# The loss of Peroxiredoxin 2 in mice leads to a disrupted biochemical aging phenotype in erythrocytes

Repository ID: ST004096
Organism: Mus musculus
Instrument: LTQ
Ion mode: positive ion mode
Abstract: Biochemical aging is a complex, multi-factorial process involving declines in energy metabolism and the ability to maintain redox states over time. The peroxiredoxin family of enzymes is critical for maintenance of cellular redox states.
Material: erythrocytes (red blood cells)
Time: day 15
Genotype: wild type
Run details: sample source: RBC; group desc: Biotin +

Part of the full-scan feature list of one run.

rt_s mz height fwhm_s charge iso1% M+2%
332 361.3 7.7e4 5 - - -
332 530.2 1.0e6 2 1 31 6
332 480.1 7.0e5 2 1 27 8
332 544.3 3.7e5 1 1 34 20
332 680.0 3.4e5 3 1 48 12
332 522.4 1.7e5 2 1 36 -
332 332.1 1.7e5 2 1 35 -
332 411.5 1.5e5 6 - - -
332 636.3 1.4e5 7 - - -
332 502.3 1.3e5 2 1 47 -
332 648.4 9.3e4 2 - - -
333 834.6 6.4e5 2 1 58 -
333 768.5 5.7e5 1 1 46 11
333 837.5 3.9e5 1 1 46 14
333 663.3 2.6e5 4 1 53 -
333 469.4 2.2e5 2 1 27 -
333 552.3 2.1e5 2 1 36 15
333 834.0 1.9e5 2 - - -
333 417.4 1.8e5 2 - - -
333 815.5 1.7e5 4 1 57 -
333 685.5 1.0e5 2 1 69 14
333 679.5 7.8e4 3 - - -
333 518.3 7.9e5 1 1 34 7
333 496.3 6.1e5 2 1 30 11
333 356.2 1.6e5 3 1 36 19
333 243.3 1.0e5 2 - - -
333 463.5 8.5e4 1 - - -
334 340.2 1.3e5 2 - - -
334 336.2 9.0e4 3 - - -
334 380.2 8.2e4 2 - - -
334 464.1 4.1e5 3 1 29 -
334 441.5 2.5e5 3 - - -
334 292.2 9.8e4 2 - - -
334 442.2 3.8e6 2 1 24 4
334 447.3 6.6e5 2 1 27 -
334 454.1 1.7e5 3 - - -
334 484.0 1.3e5 2 1 30 -
334 665.5 7.7e4 3 1 66 20
335 346.1 1.1e5 3 1 36 22
335 522.4 8.2e4 2 - - -
335 270.3 9.4e4 2 - - -
336 694.5 9.5e4 2 - - -
336 805.8 8.4e4 2 - - -
336 828.5 1.6e5 4 1 51 -
336 412.1 1.1e5 4 - - -
336 650.4 1.1e5 2 1 35 -
336 706.5 9.3e4 3 1 46 -
337 703.4 7.3e5 3 1 43 12
337 806.4 4.1e5 4 1 46 -
337 725.5 2.9e5 4 1 39 16
337 411.8 1.6e5 7 - - -
338 723.5 1.1e5 3 - - -
338 896.2 1.0e5 2 - - -
338 497.3 9.9e4 1 - - -
338 764.3 9.2e4 4 1 62 -
338 893.4 9.0e4 2 - - -
338 892.5 8.3e4 2 - - -
338 456.2 1.7e7 2 1 26 5
338 461.4 2.6e6 2 1 29 6
338 898.5 5.3e5 2 1 39 16
338 497.9 5.0e5 2 1 29 7
338 439.2 4.4e5 2 1 33 -
339 394.5 1.3e5 11 - - -
339 724.4 7.7e4 2 - - -
339 752.5 1.3e5 3 1 37 -
340 419.1 2.5e5 8 1 34 -
340 330.1 1.9e5 2 1 32 -
340 890.2 1.1e5 3 1 45 -
342 854.5 2.1e5 4 1 52 29
342 781.5 1.6e5 3 - - -
342 837.6 1.5e5 4 - - -
342 353.5 1.2e5 3 - - -
342 732.5 1.2e5 4 1 61 -
342 411.3 1.1e5 8 - - -
342 417.3 1.4e5 7 - - -
342 796.5 2.2e5 6 1 60 25
342 676.4 1.8e5 2 1 41 -
343 470.1 2.5e6 2 1 26 5
343 818.5 8.2e5 4 1 51 -
343 475.4 6.1e5 2 1 29 9
343 754.5 5.0e5 4 1 45 17
343 834.5 1.6e5 5 1 58 -
343 812.5 1.6e5 2 - - -
343 794.5 1.2e5 5 1 68 -
343 832.4 1.1e5 6 1 67 -
343 838.6 1.1e5 4 - - -
343 815.6 8.6e4 4 - - -
343 790.3 5.4e5 3 1 49 -
343 822.5 1.2e5 6 - - -
343 751.5 1.2e5 3 - - -
343 816.4 8.4e4 4 1 68 -
343 810.6 1.7e5 3 1 38 -
343 406.4 9.6e4 3 - - -
344 546.3 7.9e5 2 1 39 -
344 524.4 2.8e5 2 1 33 10
344 548.2 5.5e5 2 1 37 -
344 780.5 8.8e4 5 - - -
344 384.2 8.2e4 3 - - -
344 553.4 7.7e4 2 - - -
345 804.5 1.0e6 3 1 49 15
